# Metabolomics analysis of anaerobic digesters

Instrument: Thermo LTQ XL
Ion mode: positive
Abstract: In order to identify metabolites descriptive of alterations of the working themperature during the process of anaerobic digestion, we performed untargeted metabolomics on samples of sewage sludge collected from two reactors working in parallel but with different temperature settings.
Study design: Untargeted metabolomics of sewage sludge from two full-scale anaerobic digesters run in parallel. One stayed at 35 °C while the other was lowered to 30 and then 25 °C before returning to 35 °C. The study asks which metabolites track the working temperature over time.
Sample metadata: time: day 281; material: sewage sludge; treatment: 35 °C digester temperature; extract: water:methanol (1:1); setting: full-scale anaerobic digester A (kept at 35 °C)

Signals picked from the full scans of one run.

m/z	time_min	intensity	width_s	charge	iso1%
114.892	23.37	8.1e3	34	-	-
146.094	23.42	1.2e4	4	-	-
287.116	23.43	7.9e4	7	-	-
164.124	23.43	8.9e3	30	-	-
267.171	23.43	8.7e3	17	-	-
164.115	23.47	2.6e4	5	-	-
60.044	23.48	3.7e5	8	-	-
166.113	23.48	1.3e4	26	-	-
155.086	23.51	1.6e4	24	-	-
288.116	23.51	9.0e3	5	-	-
77.071	23.53	8.0e3	12	-	-
64.015	23.56	1.7e5	17	-	-
325.072	23.56	1.2e4	9	-	-
114.091	23.57	1.6e4	24	-	-
118.086	23.59	1.1e5	26	-	-
164.106	23.59	7.2e4	6	-	-
164.114	23.59	6.6e4	5	-	-
222.163	23.59	1.7e4	30	-	-
286.122	23.59	1.1e4	5	-	-
286.105	23.60	1.2e4	13	-	-
172.152	23.63	8.0e3	31	-	-
165.109	23.65	2.0e5	6	-	-
140.001	23.65	4.6e4	32	-	-
609.175	23.65	8.2e3	68	-	-
218.033	23.72	8.8e3	16	-	-
415.324	23.72	7.9e3	33	-	-
114.892	23.74	1.2e4	14	-	-
166.114	23.74	1.1e4	38	-	-
328.320	23.74	1.0e4	48	-	-
104.107	23.74	8.0e3	30	-	-
81.987	23.77	2.3e4	9	-	-
288.117	23.78	8.5e3	22	-	-
88.075	23.81	7.6e4	74	-	-
287.116	23.83	8.3e4	31	-	-
164.107	23.83	5.7e4	14	-	-
268.098	23.83	9.5e3	9	-	-
163.968	23.83	8.2e3	14	-	-
60.044	23.88	3.4e5	6	-	-
165.109	23.88	1.8e5	10	-	-
325.071	23.88	9.2e3	16	-	-
207.159	23.88	7.8e3	30	-	-
146.094	23.95	1.5e4	6	-	-
326.066	23.95	9.4e3	38	-	-
181.028	24.00	5.2e4	45	-	-
81.987	24.00	2.0e4	12	-	-
406.202	24.00	9.3e3	33	-	-
288.117	24.00	8.9e3	28	-	-
60.044	24.03	3.6e5	7	-	-
330.336	24.03	1.2e4	9	-	-
105.042	24.03	1.0e4	15	-	-
165.109	24.04	1.8e5	9	-	-
325.072	24.04	1.4e4	19	-	-
95.060	24.04	8.7e3	11	-	-
247.209	24.04	8.4e3	7	-	-
287.116	24.06	7.5e4	5	-	-
118.086	24.09	1.1e5	26	-	-
101.070	24.09	9.7e4	62	-	-
124.095	24.10	8.0e3	6	-	-
267.171	24.10	8.0e3	10	-	-
60.063	24.15	1.9e4	13	-	-
123.091	24.16	2.1e5	18	-	-
144.981	24.16	1.7e4	12	-	-
79.989	24.18	4.0e5	8	-	-
81.987	24.18	1.5e4	16	-	-
120.966	24.18	8.9e3	5	-	-
164.079	24.21	1.3e4	26	-	-
567.328	24.21	8.2e3	20	-	-
287.116	24.22	7.0e4	38	-	-
326.068	24.25	1.1e4	11	-	-
82.052	24.25	9.8e3	8	-	-
60.044	24.27	3.6e5	5	-	-
114.893	24.28	8.1e3	13	-	-
164.107	24.30	5.7e4	6	-	-
114.091	24.30	1.0e4	6	-	-
59.061	24.35	1.4e4	6	-	-
79.989	24.36	3.2e5	6	1	2
164.121	24.36	7.9e3	11	-	-
268.102	24.38	1.0e4	6	-	-
60.044	24.39	3.6e5	11	-	-
79.989	24.41	4.1e5	10	-	-
146.093	24.42	1.6e4	6	-	-
104.992	24.42	8.9e3	6	-	-
158.996	24.42	8.3e3	7	-	-
112.895	24.44	2.4e4	7	-	-
124.095	24.44	8.7e3	10	-	-
81.987	24.47	1.4e4	11	-	-
268.097	24.52	1.6e4	5	-	-
325.072	24.55	1.2e4	32	-	-
81.987	24.55	1.1e4	6	-	-
286.118	24.58	2.0e4	6	-	-
79.989	24.59	3.9e5	6	-	-
286.108	24.59	9.4e3	26	-	-
60.044	24.61	3.6e5	11	-	-
268.098	24.61	9.9e3	16	-	-
164.117	24.62	1.5e4	15	-	-
371.298	24.62	8.4e3	7	-	-
81.044	24.64	1.5e4	15	-	-
83.060	24.75	1.1e4	55	-	-
95.060	24.75	8.1e3	37	-	-
286.118	24.84	1.9e4	6	-	-
79.989	24.88	3.7e5	9	-	-
88.075	24.92	1.0e5	30	-	-
286.119	24.93	1.8e4	3	-	-
60.044	24.96	3.1e5	5	-	-
